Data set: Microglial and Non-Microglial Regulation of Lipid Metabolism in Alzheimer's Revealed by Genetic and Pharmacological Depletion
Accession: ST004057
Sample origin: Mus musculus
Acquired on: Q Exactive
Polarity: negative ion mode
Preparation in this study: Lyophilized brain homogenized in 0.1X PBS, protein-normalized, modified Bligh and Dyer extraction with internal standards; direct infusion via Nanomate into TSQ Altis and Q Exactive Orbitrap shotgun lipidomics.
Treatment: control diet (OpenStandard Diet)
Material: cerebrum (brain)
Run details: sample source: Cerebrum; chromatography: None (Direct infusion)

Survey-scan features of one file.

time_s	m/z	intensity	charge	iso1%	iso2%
42	691.943	6.1e4	-	-	-
42	551.953	5.6e4	-	-	-
42	942.419	4.3e4	2	162	-
42	791.937	4.3e4	-	-	-
42	735.977	4.0e4	-	-	-
42	968.940	3.9e4	-	-	-
42	806.930	3.7e4	-	-	-
42	966.915	3.2e4	1	67	-
42	640.946	3.1e4	-	-	-
42	651.442	3.1e4	2	96	-
42	697.487	2.8e4	-	-	-
42	659.441	2.4e4	-	-	-
42	856.507	1.6e4	-	-	-
44	578.912	7.4e3	-	-	-
45	840.527	2.7e4	-	-	-
45	830.945	1.7e4	-	-	-
45	784.431	1.7e4	-	-	-
45	893.930	1.3e4	-	-	-
45	746.946	1.3e4	-	-	-
45	994.880	1.2e4	-	-	-
45	586.494	1.1e4	-	-	-
45	850.552	9.7e3	-	-	-
45	875.428	8.6e3	-	-	-
45	794.947	1.1e4	-	-	-
47	854.588	1.0e4	-	-	-
47	781.952	9.0e3	-	-	-
47	944.802	8.0e3	-	-	-
48	891.919	6.7e4	-	-	-
48	790.550	4.9e4	-	-	-
48	749.992	3.2e4	-	-	-
48	736.985	2.2e4	-	-	-
48	860.589	2.1e4	-	-	-
48	984.417	1.8e4	-	-	-
48	743.539	1.1e4	-	-	-
49	990.922	5.5e4	-	-	-
49	576.446	4.8e4	-	-	-
49	760.439	4.3e4	-	-	-
49	893.426	4.0e4	-	-	-
49	776.937	3.6e4	-	-	-
49	791.926	3.3e4	-	-	-
49	718.440	3.1e4	-	-	-
49	942.418	3.1e4	-	-	-
49	568.450	2.8e4	-	-	-
49	632.327	2.6e4	-	-	-
49	825.545	2.6e4	-	-	-
49	593.950	2.4e4	-	-	-
49	603.249	2.3e4	-	-	-
49	560.953	2.1e4	-	-	-
49	585.325	2.0e4	-	-	-
49	701.943	2.0e4	-	-	-
49	608.941	1.9e4	-	-	-
49	807.931	1.8e4	-	-	-
49	815.560	1.6e4	-	-	-
49	821.513	1.5e4	-	-	-
49	735.977	1.4e4	-	-	-
49	861.891	1.4e4	-	-	-
49	747.977	1.4e4	-	-	-
49	575.442	1.4e4	-	-	-
49	616.369	1.3e4	-	-	-
49	609.451	1.3e4	-	-	-
49	571.288	1.1e4	-	-	-
49	793.936	2.1e4	-	-	-
49	728.902	1.5e4	-	-	-
49	642.447	1.4e4	-	-	-
49	595.913	1.2e4	-	-	-
50	809.429	4.7e4	1	73	-
50	976.420	4.6e4	-	-	-
50	641.946	4.1e4	-	-	-
50	741.941	4.1e4	-	-	-
50	585.451	3.4e4	-	-	-
50	627.450	3.4e4	-	-	-
50	591.949	3.3e4	-	-	-
50	724.483	3.2e4	-	-	-
50	738.500	3.1e4	-	-	-
50	751.436	2.8e4	-	-	-
50	651.442	2.8e4	2	99	-
50	818.433	2.6e4	-	-	-
50	761.490	2.4e4	2	98	-
50	743.940	2.3e4	-	-	-
50	550.947	2.2e4	-	-	-
50	751.000	2.0e4	-	-	-
50	773.993	2.0e4	-	-	-
50	772.483	1.9e4	-	-	-
50	834.429	1.8e4	-	-	-
50	920.922	1.7e4	-	-	-
50	825.452	1.5e4	-	-	-
50	800.541	1.5e4	-	-	-
50	754.572	1.4e4	-	-	-
50	628.909	1.3e4	-	-	-
50	925.421	1.3e4	-	-	-
50	796.444	1.3e4	-	-	-
50	602.452	1.2e4	-	-	-
50	604.324	1.1e4	-	-	-
50	638.293	1.1e4	-	-	-
50	742.383	1.1e4	-	-	-
51	959.922	2.8e4	-	-	-
51	966.915	2.6e4	-	-	-
51	957.785	2.4e4	-	-	-
51	857.929	2.2e4	-	-	-
51	624.299	1.5e4	-	-	-
